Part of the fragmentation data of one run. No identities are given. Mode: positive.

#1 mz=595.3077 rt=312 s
{"mz": [101.059, 153.087, 156.008, 191.141, 211.091, 250.106, 283.157, 312.184, 335.192, 407.204, 497.236, 521.311, 557.353, 558.322, 559.354, 575.354, 581.329, 592.320, 592.380, 593.250, 593.325, 595.310], "I": [296, 261, 290, 267, 331, 244, 238, 232, 319, 1317, 250, 244, 250, 273, 255, 383, 255, 668, 534, 464, 998, 9999]}

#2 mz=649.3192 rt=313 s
{"mz": [101.060, 215.125, 227.127, 249.110, 279.211, 305.163, 335.168, 335.222, 337.108, 353.175, 423.177, 437.216, 441.230, 476.243, 589.281, 613.428, 629.354, 635.383, 646.366, 647.339, 647.388, 649.318], "I": [835, 428, 787, 525, 496, 447, 855, 418, 573, 467, 428, 787, 486, 476, 447, 515, 534, 447, 738, 1798, 1778, 9999]}

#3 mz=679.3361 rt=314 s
{"mz": [125.094, 135.116, 167.071, 167.106, 184.070, 185.075, 185.129, 205.126, 211.097, 215.058, 223.148, 256.136, 293.210, 383.181, 405.226, 445.267, 517.326, 623.394, 659.435, 677.342, 677.448, 679.341], "I": [794, 843, 665, 908, 826, 762, 665, 745, 1167, 745, 713, 665, 745, 729, 956, 648, 697, 875, 745, 1183, 9999, 4311]}

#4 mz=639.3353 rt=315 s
{"mz": [115.072, 150.111, 191.117, 211.142, 225.114, 227.128, 265.141, 267.176, 277.164, 315.192, 331.179, 431.228, 437.211, 437.300, 451.230, 468.223, 537.273, 636.380, 637.279, 637.326, 637.399, 639.338], "I": [446, 315, 361, 315, 338, 545, 376, 346, 276, 338, 276, 292, 307, 307, 614, 315, 369, 599, 415, 668, 691, 9999]}

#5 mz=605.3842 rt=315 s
{"mz": [171.102, 209.114, 227.132, 249.112, 249.159, 277.185, 359.251, 399.233, 415.238, 425.257, 425.346, 447.233, 545.367, 567.347, 569.329, 586.350, 587.368, 602.392, 603.317, 603.353, 603.386, 605.382], "I": [340, 373, 772, 532, 300, 319, 293, 466, 519, 526, 340, 326, 319, 346, 319, 293, 300, 593, 579, 1005, 1498, 9999]}

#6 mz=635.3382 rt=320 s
{"mz": [135.081, 177.127, 203.101, 227.131, 249.099, 259.163, 321.128, 321.174, 339.222, 409.222, 471.292, 476.242, 587.446, 602.389, 621.362, 632.331, 632.367, 633.315, 633.370, 633.410, 633.455, 635.339], "I": [497, 485, 671, 609, 646, 584, 472, 435, 460, 559, 435, 584, 472, 472, 547, 485, 447, 460, 1044, 956, 758, 9999]}

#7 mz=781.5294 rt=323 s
{"mz": [135.077, 245.100, 276.206, 294.213, 310.211, 355.157, 379.168, 465.278, 492.315, 499.329, 501.375, 536.841, 537.329, 569.357, 725.444, 777.411, 777.589, 778.460, 779.317, 779.350, 779.426, 781.532], "I": [223, 139, 171, 151, 215, 159, 135, 179, 135, 139, 135, 151, 135, 139, 139, 314, 413, 143, 151, 155, 473, 9999]}

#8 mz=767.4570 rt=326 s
{"mz": [109.063, 144.074, 145.105, 165.091, 191.149, 215.097, 229.164, 267.086, 323.196, 370.223, 401.164, 443.226, 511.344, 579.345, 579.398, 746.462, 750.467, 764.403, 764.589, 765.371, 765.434, 767.450], "I": [605, 756, 723, 823, 740, 790, 605, 622, 723, 605, 874, 1008, 1395, 622, 655, 706, 622, 672, 672, 890, 2016, 9999]}

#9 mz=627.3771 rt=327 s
{"mz": [133.094, 171.101, 227.130, 239.164, 313.183, 335.125, 397.232, 398.223, 415.228, 421.251, 439.271, 440.280, 441.252, 479.998, 542.016, 610.352, 623.021, 624.031, 624.346, 624.439, 625.037, 625.321], "I": [1206, 1514, 4472, 921, 1908, 1162, 1140, 1096, 2434, 1009, 3728, 943, 987, 1118, 943, 1053, 965, 9999, 4824, 1404, 2084, 2588]}

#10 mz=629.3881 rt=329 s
{"mz": [87.041, 107.086, 125.098, 137.131, 199.115, 204.129, 227.128, 245.137, 267.173, 315.197, 316.201, 318.207, 370.223, 407.329, 439.275, 593.325, 593.376, 595.355, 613.350, 626.319, 627.331, 627.375], "I": [1661, 1481, 1360, 1329, 1993, 1752, 3232, 1872, 1389, 9999, 3896, 1601, 1329, 1420, 1782, 1389, 1752, 1692, 1631, 3986, 1661, 2778]}

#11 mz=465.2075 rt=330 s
{"mz": [133.088, 147.117, 149.097, 175.144, 181.100, 193.155, 219.144, 268.191, 271.174, 310.167, 385.293, 386.295, 419.172, 422.388, 440.153, 441.167, 442.201, 444.340, 458.160, 462.352, 463.264, 463.322], "I": [859, 1081, 540, 763, 668, 525, 525, 588, 747, 540, 9999, 2751, 1573, 636, 2385, 763, 795, 620, 890, 652, 1208, 588]}

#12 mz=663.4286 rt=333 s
{"mz": [93.066, 119.083, 141.097, 229.155, 245.145, 250.153, 259.171, 263.199, 293.213, 297.182, 335.219, 355.211, 420.272, 471.310, 473.289, 643.458, 644.350, 645.373, 660.390, 661.314, 661.395, 663.433], "I": [555, 322, 286, 546, 331, 295, 331, 286, 304, 313, 403, 376, 295, 322, 609, 412, 295, 349, 519, 340, 331, 9999]}

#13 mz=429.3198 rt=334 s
{"mz": [85.064, 99.042, 110.102, 129.065, 151.114, 159.116, 165.165, 167.076, 175.130, 209.083, 215.131, 218.054, 239.175, 261.123, 277.180, 316.207, 326.312, 369.203, 411.233, 411.359, 427.283, 429.319], "I": [677, 608, 818, 771, 724, 1215, 654, 841, 818, 818, 795, 701, 1052, 864, 724, 864, 724, 631, 958, 631, 724, 9999]}

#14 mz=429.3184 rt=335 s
{"mz": [95.083, 103.066, 117.088, 121.100, 126.051, 150.130, 155.106, 163.117, 165.089, 175.128, 201.119, 216.100, 233.175, 273.108, 286.124, 343.121, 368.231, 409.348, 411.318, 415.261, 427.257, 429.321], "I": [1088, 801, 1601, 1006, 677, 616, 718, 616, 657, 821, 1191, 677, 595, 677, 801, 677, 718, 1006, 657, 637, 924, 9999]}

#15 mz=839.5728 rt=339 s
{"mz": [79.051, 81.076, 107.082, 161.142, 167.107, 184.070, 203.129, 207.112, 225.054, 280.197, 305.176, 383.255, 511.284, 531.280, 666.454, 703.448, 820.469, 835.489, 835.633, 836.531, 837.458, 839.574], "I": [178, 157, 195, 200, 243, 362, 184, 173, 178, 184, 227, 173, 200, 265, 178, 173, 200, 276, 362, 254, 238, 9999]}

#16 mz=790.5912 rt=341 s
{"mz": [101.093, 115.075, 117.089, 164.042, 175.136, 195.062, 233.174, 283.150, 347.182, 349.257, 355.205, 389.252, 407.302, 419.243, 421.262, 429.327, 434.233, 487.255, 773.559, 774.573, 775.475, 790.587], "I": [1359, 1743, 6459, 897, 3308, 1000, 897, 1359, 897, 1307, 897, 923, 1640, 1410, 1461, 1025, 897, 897, 2127, 1000, 897, 9999]}

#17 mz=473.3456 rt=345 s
{"mz": [81.067, 93.067, 95.089, 109.099, 115.071, 136.112, 143.078, 157.098, 163.108, 188.100, 199.148, 201.162, 202.168, 203.140, 239.181, 251.178, 317.212, 424.337, 435.324, 471.281, 471.337, 473.347], "I": [921, 940, 1132, 959, 1132, 806, 748, 864, 1305, 710, 940, 1132, 729, 768, 768, 691, 787, 825, 921, 1209, 4394, 9999]}

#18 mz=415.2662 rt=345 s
{"mz": [89.059, 97.096, 113.097, 137.132, 155.132, 161.072, 169.103, 173.106, 177.134, 183.126, 217.160, 260.144, 281.217, 281.255, 304.293, 321.243, 344.145, 397.293, 399.240, 413.252, 413.311, 415.267], "I": [478, 420, 754, 507, 449, 507, 609, 420, 493, 580, 420, 420, 449, 449, 420, 478, 493, 565, 435, 724, 666, 9999]}

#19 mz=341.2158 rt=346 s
{"mz": [76.999, 91.052, 97.061, 113.066, 117.074, 125.028, 145.105, 146.048, 182.088, 209.166, 213.057, 231.070, 231.225, 240.150, 257.155, 280.262, 281.221, 287.276, 296.196, 307.268, 322.270, 341.217], "I": [981, 3132, 1012, 1139, 981, 1044, 1076, 1139, 1108, 1582, 1614, 981, 1898, 1012, 949, 1012, 1266, 981, 1108, 1044, 1836, 9999]}

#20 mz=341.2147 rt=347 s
{"mz": [85.098, 91.052, 94.071, 141.002, 147.070, 159.011, 171.015, 171.090, 173.029, 177.007, 181.119, 185.025, 199.069, 211.114, 213.058, 226.210, 297.180, 313.221, 317.179, 319.192, 339.252, 341.215], "I": [982, 1232, 554, 554, 518, 750, 1196, 482, 500, 750, 518, 1089, 518, 536, 536, 518, 732, 589, 554, 643, 804, 9999]}

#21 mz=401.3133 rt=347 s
{"mz": [97.100, 123.120, 134.102, 147.115, 149.132, 163.110, 185.136, 186.119, 186.154, 189.161, 202.166, 207.077, 229.195, 233.103, 311.220, 312.145, 321.299, 339.189, 339.255, 342.211, 357.669, 399.246], "I": [4137, 3333, 3218, 9999, 6320, 3102, 4711, 3676, 4596, 5631, 3333, 4250, 5974, 3448, 3791, 5974, 3218, 3561, 4137, 5858, 3448, 6320]}

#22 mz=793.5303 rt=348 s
{"mz": [117.053, 123.114, 125.095, 153.086, 182.062, 187.130, 213.183, 255.213, 291.197, 293.214, 323.154, 503.317, 622.379, 637.428, 693.488, 694.475, 789.477, 790.458, 790.575, 791.442, 791.496, 793.531], "I": [237, 363, 289, 289, 311, 274, 385, 259, 266, 281, 363, 274, 259, 400, 1665, 1066, 444, 252, 296, 570, 311, 9999]}

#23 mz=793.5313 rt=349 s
{"mz": [83.084, 125.057, 172.052, 215.145, 255.183, 293.213, 338.220, 437.213, 608.393, 611.887, 675.460, 693.475, 694.476, 695.474, 789.415, 790.403, 790.439, 790.594, 790.989, 791.437, 791.516, 793.533], "I": [238, 253, 238, 332, 310, 267, 253, 245, 303, 253, 274, 2489, 1025, 332, 325, 390, 289, 303, 303, 411, 433, 9999]}

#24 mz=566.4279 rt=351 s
{"mz": [86.094, 89.057, 199.178, 200.184, 213.183, 227.175, 228.180, 231.127, 267.239, 340.257, 341.259, 408.326, 425.352, 453.343, 454.347, 538.424, 539.436, 563.320, 563.379, 564.314, 564.359, 566.422], "I": [2132, 614, 4506, 735, 903, 8866, 1880, 674, 1434, 6254, 1892, 518, 1000, 7240, 1711, 2241, 819, 530, 735, 602, 578, 9999]}

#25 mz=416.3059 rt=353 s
{"mz": [79.061, 88.052, 103.073, 108.082, 115.073, 117.090, 125.062, 137.104, 155.099, 165.170, 173.098, 173.116, 175.133, 189.163, 204.150, 214.159, 218.155, 233.179, 237.211, 379.333, 397.308, 414.261], "I": [945, 1181, 892, 2336, 945, 9999, 840, 1522, 918, 761, 840, 1023, 7533, 1050, 866, 892, 945, 892, 866, 866, 918, 1050]}

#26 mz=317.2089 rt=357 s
{"mz": [84.083, 97.059, 100.081, 121.059, 139.147, 146.110, 149.055, 149.096, 155.142, 159.104, 163.048, 166.080, 195.105, 201.124, 225.083, 233.140, 234.213, 269.244, 273.189, 301.093, 315.253, 317.210], "I": [726, 726, 670, 754, 559, 670, 586, 1481, 810, 475, 531, 475, 782, 531, 782, 698, 559, 698, 586, 559, 559, 9999]}

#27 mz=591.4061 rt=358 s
{"mz": [85.100, 117.085, 123.117, 133.082, 157.084, 177.109, 184.068, 256.835, 299.113, 317.212, 320.191, 369.231, 446.241, 450.273, 451.303, 465.374, 512.807, 588.319, 588.377, 589.364, 589.428, 591.404], "I": [457, 353, 401, 690, 393, 345, 289, 329, 353, 385, 289, 417, 337, 313, 281, 281, 281, 457, 642, 586, 650, 9999]}

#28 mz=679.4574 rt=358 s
{"mz": [97.101, 99.114, 109.098, 125.085, 133.087, 171.012, 253.200, 323.198, 337.200, 341.211, 359.229, 385.186, 476.324, 495.330, 518.316, 663.390, 663.456, 677.359, 677.408, 677.451, 677.495, 679.459], "I": [415, 547, 698, 528, 594, 557, 415, 481, 934, 2915, 594, 821, 500, 415, 415, 472, 424, 434, 849, 472, 707, 9999]}

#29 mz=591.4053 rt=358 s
{"mz": [89.057, 127.077, 133.083, 137.130, 141.160, 155.098, 177.112, 186.091, 199.127, 227.133, 228.130, 243.152, 276.160, 289.221, 295.216, 298.209, 406.211, 483.273, 588.356, 589.387, 589.422, 591.406], "I": [349, 259, 313, 283, 415, 313, 433, 289, 235, 295, 283, 307, 361, 265, 277, 253, 223, 259, 259, 494, 740, 9999]}

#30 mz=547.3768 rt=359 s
{"mz": [85.100, 89.057, 106.047, 125.094, 127.109, 133.084, 141.160, 188.103, 213.113, 227.128, 357.223, 371.243, 383.207, 384.221, 388.304, 401.217, 527.325, 528.321, 545.340, 545.372, 545.404, 547.380], "I": [576, 392, 570, 349, 325, 655, 319, 527, 901, 362, 533, 931, 1489, 558, 1396, 1617, 1568, 705, 576, 545, 515, 9999]}

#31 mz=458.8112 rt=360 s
{"mz": [85.098, 89.058, 97.061, 99.116, 109.099, 133.085, 141.165, 155.100, 177.110, 188.103, 210.117, 265.163, 340.221, 351.199, 352.202, 380.222, 397.171, 415.181, 433.190, 441.337, 456.354, 457.301], "I": [4561, 6163, 1869, 1820, 2159, 9999, 3542, 2839, 5119, 4296, 2208, 1771, 2839, 8324, 2014, 4778, 1844, 6551, 2159, 2717, 1844, 2159]}

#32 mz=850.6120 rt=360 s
{"mz": [85.099, 89.057, 117.089, 125.097, 133.083, 141.162, 175.134, 177.112, 178.115, 184.069, 221.081, 385.179, 567.290, 635.381, 676.419, 834.583, 835.579, 847.490, 848.470, 848.544, 848.617, 850.611], "I": [482, 875, 297, 258, 701, 779, 303, 1048, 292, 398, 258, 337, 275, 303, 258, 280, 337, 286, 437, 370, 645, 9999]}

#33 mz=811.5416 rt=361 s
{"mz": [89.055, 125.094, 133.090, 177.111, 184.070, 213.110, 231.124, 313.273, 469.342, 539.307, 807.588, 808.586, 809.431, 809.469, 809.575, 811.542], "I": [57, 70, 74, 134, 81, 131, 74, 51, 62, 55, 625, 292, 58, 58, 130, 9999]}

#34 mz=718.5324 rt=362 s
{"mz": [85.098, 87.041, 89.057, 133.085, 135.116, 137.095, 141.163, 177.112, 319.199, 337.212, 338.210, 485.296, 503.308, 543.335, 657.474, 658.497, 659.404, 701.508, 702.504, 715.419, 716.438, 718.534], "I": [977, 236, 1393, 2196, 281, 232, 504, 946, 446, 286, 241, 268, 571, 344, 308, 236, 290, 821, 370, 272, 219, 9999]}

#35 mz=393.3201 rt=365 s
{"mz": [85.099, 89.058, 95.087, 99.115, 100.109, 103.074, 133.083, 134.065, 141.162, 142.167, 151.095, 157.110, 177.111, 195.124, 196.126, 199.212, 235.153, 253.162, 301.056, 313.683, 320.001, 391.281], "I": [6708, 4228, 861, 3064, 759, 861, 4228, 861, 9999, 1393, 987, 886, 2759, 7314, 835, 962, 1721, 8632, 1443, 810, 835, 861]}

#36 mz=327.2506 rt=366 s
{"mz": [108.086, 133.061, 151.113, 169.099, 171.031, 173.124, 217.111, 224.077, 225.079, 258.109, 279.157, 281.292, 283.238, 291.123, 291.218, 305.211, 308.260, 310.312, 315.128, 325.274, 325.651, 327.251], "I": [705, 273, 259, 316, 345, 374, 316, 446, 259, 345, 360, 273, 273, 331, 288, 417, 417, 431, 288, 532, 331, 9999]}

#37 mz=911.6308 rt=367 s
{"mz": [117.088, 125.095, 227.127, 281.039, 415.315, 417.358, 471.222, 485.311, 513.352, 553.335, 565.304, 654.407, 891.636, 893.574, 907.499, 907.674, 908.494, 908.558, 908.716, 909.545, 909.578, 911.633], "I": [115, 181, 171, 119, 145, 125, 151, 115, 168, 207, 158, 214, 128, 128, 132, 533, 148, 119, 175, 207, 204, 9999]}

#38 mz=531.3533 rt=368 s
{"mz": [89.057, 117.087, 125.095, 127.110, 171.101, 177.111, 201.146, 227.128, 245.139, 343.246, 369.223, 371.240, 372.248, 387.239, 388.236, 415.281, 513.347, 514.342, 515.336, 529.340, 529.830, 531.354], "I": [568, 436, 779, 965, 498, 467, 1285, 3442, 1846, 3115, 2375, 2430, 1075, 4516, 553, 576, 4338, 1106, 452, 2524, 638, 9999]}

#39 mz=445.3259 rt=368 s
{"mz": [108.082, 116.074, 117.090, 118.092, 121.105, 137.106, 145.099, 157.100, 165.090, 167.096, 173.094, 175.134, 191.179, 233.175, 240.166, 326.253, 348.318, 369.298, 427.356, 429.336, 443.295, 443.368], "I": [918, 459, 2959, 362, 389, 1131, 450, 406, 389, 380, 468, 1484, 371, 804, 389, 389, 477, 813, 450, 327, 9999, 389]}

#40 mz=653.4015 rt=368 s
{"mz": [89.056, 125.094, 151.103, 221.115, 223.142, 243.138, 269.159, 293.217, 425.305, 443.234, 451.324, 465.307, 467.311, 479.302, 491.305, 591.401, 636.408, 649.406, 650.400, 650.461, 651.391, 653.403], "I": [338, 310, 310, 317, 407, 552, 304, 304, 449, 849, 373, 331, 580, 317, 283, 304, 283, 276, 469, 345, 1249, 9999]}

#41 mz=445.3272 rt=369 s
{"mz": [79.063, 97.097, 99.079, 101.096, 108.084, 117.089, 137.105, 146.111, 166.126, 175.132, 195.151, 204.166, 233.177, 262.195, 291.215, 347.314, 409.350, 425.333, 426.311, 427.329, 443.297, 443.351], "I": [590, 519, 695, 423, 3530, 9999, 1365, 704, 907, 4946, 554, 467, 2095, 431, 1083, 475, 502, 704, 458, 766, 8608, 1311]}

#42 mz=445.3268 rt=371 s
{"mz": [85.096, 87.041, 99.079, 108.085, 115.075, 117.089, 118.091, 137.105, 146.111, 166.128, 175.131, 176.134, 204.154, 233.178, 262.194, 291.218, 369.301, 425.310, 427.330, 443.301, 443.353, 445.320], "I": [824, 1116, 2075, 9999, 907, 9560, 782, 5517, 1825, 2639, 8061, 845, 1126, 2263, 814, 1262, 1105, 834, 928, 2783, 1584, 1157]}

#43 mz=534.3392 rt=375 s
{"mz": [85.099, 89.057, 99.115, 117.089, 133.085, 141.162, 142.164, 175.098, 177.112, 188.103, 199.199, 210.124, 232.132, 265.163, 435.365, 453.266, 457.352, 458.353, 531.330, 531.862, 532.360, 534.338], "I": [913, 335, 276, 313, 859, 876, 215, 250, 668, 313, 210, 252, 220, 235, 259, 230, 1615, 198, 928, 798, 979, 9999]}

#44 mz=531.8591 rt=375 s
{"mz": [83.047, 85.099, 89.059, 133.083, 141.164, 177.111, 179.112, 221.138, 245.139, 247.205, 291.229, 395.236, 395.724, 403.235, 404.239, 424.257, 435.362, 452.397, 494.376, 529.325, 529.367, 530.346], "I": [2335, 6536, 9999, 9414, 5680, 3580, 2801, 3619, 3229, 3074, 3268, 2919, 2840, 2295, 2374, 2646, 3268, 4045, 2491, 4085, 7666, 7161]}

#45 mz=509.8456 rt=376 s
{"mz": [85.100, 89.057, 102.066, 133.086, 141.164, 177.111, 294.204, 507.247, 507.329, 508.329, 509.842], "I": [1221, 594, 220, 246, 665, 340, 223, 226, 9999, 2903, 530]}

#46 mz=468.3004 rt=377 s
{"mz": [85.099, 87.042, 89.057, 99.115, 108.083, 117.089, 133.084, 141.163, 155.100, 166.090, 177.111, 199.124, 221.142, 228.172, 340.204, 391.338, 453.334, 465.291, 465.793, 466.299, 466.798, 468.298], "I": [1028, 172, 837, 249, 156, 249, 837, 608, 359, 140, 391, 153, 265, 140, 137, 466, 158, 793, 1017, 869, 201, 9999]}

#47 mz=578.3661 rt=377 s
{"mz": [85.099, 87.042, 89.058, 133.084, 166.087, 177.113, 188.099, 199.126, 210.115, 221.139, 232.129, 243.155, 254.141, 483.276, 501.375, 502.378, 567.371, 567.879, 575.351, 575.884, 576.386, 578.363], "I": [301, 279, 613, 1122, 374, 939, 294, 568, 638, 352, 329, 334, 239, 354, 766, 241, 595, 467, 748, 1323, 1190, 9999]}

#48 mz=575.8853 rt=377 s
{"mz": [89.058, 117.091, 133.085, 155.101, 166.093, 177.111, 186.126, 210.117, 213.220, 221.138, 232.129, 250.182, 254.140, 257.248, 294.209, 333.185, 496.422, 564.893, 567.368, 567.875, 573.406, 575.884], "I": [7548, 2536, 8300, 2064, 2903, 8622, 1505, 2365, 1634, 1634, 1914, 1527, 2517, 1979, 2129, 1656, 1914, 2795, 5654, 5761, 5507, 9999]}

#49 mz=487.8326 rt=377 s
{"mz": [85.099, 89.059, 99.115, 123.115, 133.086, 139.076, 141.166, 155.093, 177.110, 188.097, 199.128, 211.086, 221.139, 228.162, 391.351, 433.307, 467.315, 469.335, 471.335, 479.322, 485.338, 486.279], "I": [6640, 6423, 4963, 3721, 9999, 3721, 8757, 3649, 8684, 4523, 7738, 3793, 6640, 3793, 6567, 4234, 3721, 5253, 4086, 4888, 8901, 4086]}

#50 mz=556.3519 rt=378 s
{"mz": [89.058, 133.085, 141.163, 166.090, 169.191, 177.112, 188.101, 199.124, 210.117, 221.139, 254.143, 257.250, 276.155, 461.259, 461.771, 539.412, 545.356, 545.864, 553.342, 553.871, 554.379, 556.350], "I": [816, 1247, 280, 298, 227, 1086, 248, 298, 298, 471, 325, 345, 325, 250, 316, 220, 1337, 684, 836, 1722, 1041, 9999]}

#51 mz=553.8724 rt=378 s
{"mz": [80.053, 85.099, 89.057, 133.083, 169.196, 177.110, 188.106, 199.125, 210.114, 213.218, 221.136, 243.151, 257.246, 294.206, 333.191, 439.245, 543.384, 545.358, 545.864, 551.354, 552.350, 553.870], "I": [1584, 1648, 7553, 7328, 1472, 4191, 2112, 1424, 2352, 1711, 1999, 1632, 2512, 1440, 1568, 1407, 1472, 3264, 3889, 7309, 3647, 9999]}

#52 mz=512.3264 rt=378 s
{"mz": [85.098, 89.058, 99.113, 102.066, 124.079, 133.084, 155.098, 166.090, 177.112, 188.105, 210.114, 221.138, 232.128, 254.143, 333.189, 417.248, 501.332, 501.838, 509.317, 509.818, 510.332, 512.324], "I": [384, 1170, 200, 195, 242, 1451, 199, 397, 572, 464, 224, 280, 343, 317, 178, 219, 461, 343, 816, 758, 346, 9999]}

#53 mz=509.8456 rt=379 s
{"mz": [89.058, 133.085, 144.077, 155.100, 166.091, 177.110, 188.104, 199.125, 210.118, 221.138, 232.131, 254.144, 276.156, 294.211, 338.241, 377.212, 417.237, 499.358, 501.337, 501.835, 507.333, 509.845], "I": [8866, 9999, 2047, 1678, 2091, 4165, 2468, 1715, 3178, 1239, 1894, 1382, 1445, 1355, 1490, 1247, 3527, 1606, 6669, 5170, 4426, 4738]}

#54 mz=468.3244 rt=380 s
{"mz": [80.052, 87.042, 89.057, 133.085, 144.077, 146.093, 155.098, 166.090, 177.112, 188.106, 199.123, 210.116, 221.140, 232.130, 254.143, 373.211, 451.358, 457.311, 457.807, 465.290, 465.793, 466.297], "I": [1951, 1142, 9999, 7983, 3060, 1886, 2551, 1991, 5154, 2009, 1781, 2042, 1357, 1684, 1501, 3204, 1031, 2493, 1860, 5802, 4574, 2949]}

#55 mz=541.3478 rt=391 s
{"mz": [85.098, 89.057, 97.102, 117.088, 133.085, 141.161, 177.109, 213.220, 221.139, 245.136, 257.241, 279.233, 297.241, 371.234, 507.381, 523.364, 524.365, 538.335, 538.843, 539.346, 539.423, 541.345], "I": [831, 793, 202, 445, 1271, 966, 664, 281, 397, 343, 275, 259, 170, 194, 173, 621, 189, 1128, 469, 1225, 213, 9999]}

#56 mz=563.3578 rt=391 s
{"mz": [85.099, 89.056, 99.078, 117.086, 121.097, 127.112, 133.087, 141.163, 144.077, 199.138, 221.141, 257.218, 297.244, 319.167, 395.226, 413.368, 529.337, 560.357, 560.877, 561.396, 561.461, 563.358], "I": [933, 598, 226, 457, 184, 193, 367, 400, 179, 188, 231, 179, 188, 174, 217, 174, 179, 306, 787, 6132, 198, 9999]}

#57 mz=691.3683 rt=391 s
{"mz": [133.084, 177.112, 217.194, 227.125, 283.110, 309.202, 393.304, 394.296, 484.318, 507.311, 557.332, 571.424, 591.444, 611.476, 612.471, 666.407, 688.329, 688.426, 688.470, 689.388, 689.434, 691.365], "I": [234, 234, 171, 313, 205, 297, 180, 167, 192, 192, 184, 627, 213, 171, 205, 259, 234, 267, 272, 460, 180, 9999]}

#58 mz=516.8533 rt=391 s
{"mz": [85.099, 89.057, 97.099, 99.113, 117.090, 125.134, 133.084, 141.164, 142.165, 157.102, 166.089, 177.114, 221.135, 227.128, 257.248, 265.167, 373.214, 391.203, 438.249, 497.366, 514.341, 515.330], "I": [7185, 3375, 1905, 2943, 3158, 1818, 8181, 9999, 2294, 2077, 2727, 6710, 3071, 1861, 2899, 2121, 2423, 1861, 2336, 2207, 3028, 4632]}

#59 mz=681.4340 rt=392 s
{"mz": [83.083, 85.095, 89.057, 147.115, 171.097, 177.110, 367.199, 435.315, 436.329, 453.344, 475.325, 493.326, 494.323, 661.429, 662.453, 663.448, 665.420, 678.447, 679.406, 679.449, 679.516, 681.434], "I": [81, 78, 97, 76, 78, 76, 74, 88, 85, 74, 85, 350, 91, 152, 91, 135, 97, 147, 535, 528, 90, 9999]}

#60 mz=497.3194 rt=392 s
{"mz": [85.099, 86.101, 87.042, 89.059, 99.113, 104.105, 117.089, 133.085, 141.162, 166.086, 177.111, 199.205, 221.138, 232.126, 279.197, 479.375, 481.349, 494.313, 494.808, 495.321, 495.815, 497.318], "I": [802, 270, 164, 774, 389, 164, 297, 942, 757, 167, 287, 181, 208, 195, 239, 167, 164, 508, 757, 2115, 1181, 9999]}

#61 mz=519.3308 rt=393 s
{"mz": [85.099, 89.056, 99.120, 141.161, 141.184, 175.081, 177.109, 232.130, 235.175, 245.150, 254.143, 268.154, 323.236, 351.193, 471.336, 481.289, 481.386, 516.317, 516.390, 516.846, 517.367, 519.332], "I": [895, 240, 253, 402, 240, 279, 318, 253, 395, 272, 266, 253, 324, 279, 246, 467, 298, 798, 395, 357, 5512, 9999]}

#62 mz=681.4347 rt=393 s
{"mz": [133.084, 141.162, 213.110, 257.157, 259.164, 287.685, 321.210, 322.168, 329.243, 360.227, 361.268, 420.291, 429.259, 473.361, 478.323, 493.333, 494.317, 663.436, 677.447, 678.441, 679.431, 681.432], "I": [169, 145, 124, 204, 121, 142, 138, 124, 159, 131, 121, 131, 124, 135, 124, 452, 135, 238, 304, 438, 1125, 9999]}

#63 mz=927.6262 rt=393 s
{"mz": [115.074, 133.101, 136.050, 141.164, 177.127, 277.210, 321.241, 419.318, 441.345, 485.319, 577.322, 631.416, 632.418, 681.432, 682.454, 923.549, 923.671, 924.577, 924.666, 925.492, 925.643, 927.625], "I": [87, 76, 64, 97, 67, 115, 96, 74, 81, 87, 65, 147, 83, 73, 83, 85, 719, 83, 361, 76, 317, 9999]}
